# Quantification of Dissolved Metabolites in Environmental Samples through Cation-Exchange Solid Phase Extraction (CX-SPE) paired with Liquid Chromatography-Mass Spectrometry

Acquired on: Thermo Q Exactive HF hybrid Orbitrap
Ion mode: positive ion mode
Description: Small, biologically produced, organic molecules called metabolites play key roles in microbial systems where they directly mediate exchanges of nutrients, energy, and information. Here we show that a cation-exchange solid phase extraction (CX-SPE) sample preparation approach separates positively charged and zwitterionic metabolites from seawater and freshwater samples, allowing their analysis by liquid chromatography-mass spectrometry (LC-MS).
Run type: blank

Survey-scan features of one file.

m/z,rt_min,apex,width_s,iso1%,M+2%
60.058,10.69,3.9e5,18,-,-
75.056,10.87,2.4e5,629,-,-
62.982,10.90,2.2e5,69,-,-
100.076,11.09,1.7e5,18,-,-
60.058,11.14,4.0e5,27,-,-
87.056,11.40,2.2e5,107,-,-
100.076,11.40,1.9e5,142,6,-
353.056,11.61,1.7e5,26,12,-
212.033,11.92,1.4e5,163,-,-
144.928,12.04,2.4e5,142,-,-
168.946,12.06,2.0e5,74,-,-
274.910,12.07,1.7e5,64,-,-
128.954,12.09,2.4e6,149,-,-
234.918,12.09,2.9e5,67,-,-
62.982,12.13,3.1e5,215,-,-
125.082,12.59,1.4e5,515,-,-
60.058,12.64,4.5e5,81,-,-
399.128,12.64,2.0e5,10,-,-
371.187,12.64,1.2e5,10,-,-
376.142,12.65,1.3e5,10,-,-
377.146,12.67,9.8e5,11,-,-
372.190,12.67,9.4e5,11,-,-
189.005,12.74,2.2e5,9,6,-
60.058,13.45,4.5e5,13,-,-
374.904,13.93,1.7e5,75,-,-
375.938,14.01,1.3e5,74,18,-
179.035,14.05,1.6e5,289,-,-
60.045,14.11,1.3e6,281,-,-
60.045,14.31,1.3e6,16,-,-
100.076,14.41,1.8e5,79,-,-
60.058,14.45,4.8e5,56,-,-
62.061,14.54,2.8e5,256,-,-
164.921,14.63,2.8e5,47,-,-
142.939,14.73,2.4e5,35,-,-
60.058,14.75,5.1e5,23,-,-
272.970,14.81,1.2e5,128,-,-
270.148,14.91,1.3e6,26,8,1
262.888,14.91,1.2e5,29,-,-
60.058,15.08,4.9e5,23,-,-
112.087,15.39,1.7e5,87,-,-
60.058,15.41,4.9e5,11,-,-
60.058,15.75,5.1e5,12,-,-
100.076,15.83,1.9e5,123,8,-
60.058,15.95,5.0e5,13,-,-
60.058,16.24,5.1e5,8,-,-
62.982,16.76,1.6e5,23,-,-
60.058,16.84,5.6e5,33,-,-
60.058,17.02,5.9e5,12,-,-
60.058,17.10,6.1e5,12,-,-
62.982,17.16,1.6e5,23,-,-
60.058,17.27,5.7e5,4,-,-
104.071,17.35,1.3e5,214,-,-
60.058,17.59,6.6e5,24,-,-
256.984,17.66,2.1e5,400,-,-
100.076,17.66,2.1e5,46,-,-
274.994,17.67,1.3e5,400,-,-
117.114,17.69,1.8e5,115,-,-
60.058,17.74,6.5e5,16,-,-
162.009,17.85,2.6e5,291,-,-
179.035,17.91,1.8e5,245,-,-
280.984,17.98,1.7e5,415,-,-
60.058,18.03,6.2e5,5,-,-
297.960,18.18,2.1e5,392,-,-
60.058,18.23,6.2e5,13,-,-
164.007,18.27,1.1e5,287,-,-
60.058,18.51,6.3e5,13,-,-
117.114,18.76,1.9e5,83,-,-
60.058,18.79,6.4e5,16,-,-
221.017,18.83,7.2e5,392,-,-
269.125,18.94,1.6e5,43,-,-
60.064,19.00,2.1e6,581,-,-
60.058,19.39,6.2e5,6,-,-
117.114,19.49,1.7e5,125,-,-
60.058,19.74,6.6e5,38,-,-
84.056,20.11,1.3e5,239,-,-
218.949,20.22,1.3e5,346,-,-
125.038,20.24,1.4e5,447,-,-
74.061,20.25,1.8e5,223,-,-
140.972,20.32,1.8e5,344,-,-
296.926,20.35,1.4e5,386,-,-
60.058,20.40,6.7e5,19,-,-
60.058,20.64,6.2e5,8,-,-
118.087,20.79,3.6e5,194,-,-
74.061,20.83,2.0e5,7,-,-
179.990,20.91,3.7e5,381,-,-
60.058,20.94,6.6e5,31,-,-
74.061,21.02,2.0e5,11,-,-
216.012,21.16,2.1e5,247,-,-
274.944,21.16,1.1e5,383,-,-
141.051,21.29,2.5e5,403,-,-
124.041,21.37,1.2e5,236,-,-
143.040,21.38,7.0e6,361,-,-
161.050,21.38,2.9e6,266,-,-
180.003,21.38,9.8e5,245,3,-
164.067,21.40,5.5e5,461,-,-
74.061,21.43,2.0e5,8,-,-
198.001,21.45,1.4e6,386,-,-
239.028,21.45,1.9e5,305,-,-
139.018,21.45,1.7e5,361,-,-
162.054,21.45,1.2e5,255,-,-
